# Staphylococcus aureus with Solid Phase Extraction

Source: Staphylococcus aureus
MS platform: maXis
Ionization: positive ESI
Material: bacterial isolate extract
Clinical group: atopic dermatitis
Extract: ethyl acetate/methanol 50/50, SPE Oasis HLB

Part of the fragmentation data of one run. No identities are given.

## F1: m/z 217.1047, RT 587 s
M/Z, relative abundance
159.979, 18
217.104, 100

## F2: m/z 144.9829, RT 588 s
M/Z, relative abundance
85.038, 11
103.957, 21
121.967, 73
123.829, 4
134.958, 10
144.981, 100

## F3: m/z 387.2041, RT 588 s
M/Z, relative abundance
272.083, 8
287.140, 10
297.089, 10
341.197, 13
342.193, 12
355.271, 10
385.180, 10
385.269, 25
387.200, 100

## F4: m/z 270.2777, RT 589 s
M/Z, relative abundance
253.204, 10
270.279, 100

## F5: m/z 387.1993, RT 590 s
M/Z, relative abundance
80.938, 26
247.139, 6
325.161, 14
341.199, 71
385.210, 18
385.247, 41
387.198, 100

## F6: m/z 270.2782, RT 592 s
M/Z, relative abundance
161.037, 13
190.098, 12
270.278, 100

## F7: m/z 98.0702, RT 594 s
M/Z, relative abundance
97.075, 11
98.070, 100
98.271, 4

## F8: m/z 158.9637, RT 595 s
M/Z, relative abundance
90.976, 100

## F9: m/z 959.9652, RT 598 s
M/Z, relative abundance
158.961, 2
232.896, 3
299.095, 3
327.298, 2
360.896, 2
403.778, 2
442.438, 1
671.782, 1
685.502, 2
789.468, 2
868.570, 2
913.571, 2
946.566, 2
951.504, 2
954.487, 2
957.920, 3
957.979, 2
959.968, 100

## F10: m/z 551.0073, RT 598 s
M/Z, relative abundance
95.008, 59
117.959, 56
133.979, 100
166.937, 87
184.945, 50
249.001, 52
250.919, 51
320.888, 57
321.926, 63
433.946, 78
453.941, 72
472.487, 66
504.740, 63
527.993, 97
528.998, 65
536.995, 60
539.511, 70
540.021, 56

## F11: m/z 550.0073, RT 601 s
M/Z, relative abundance
95.010, 25
113.965, 32
115.935, 9
115.960, 100
117.962, 18
131.976, 12
133.970, 86
151.981, 24
186.988, 9
200.962, 8
202.964, 12
250.911, 9
267.997, 10
508.980, 8
526.995, 10
527.506, 8
540.948, 9
545.946, 10
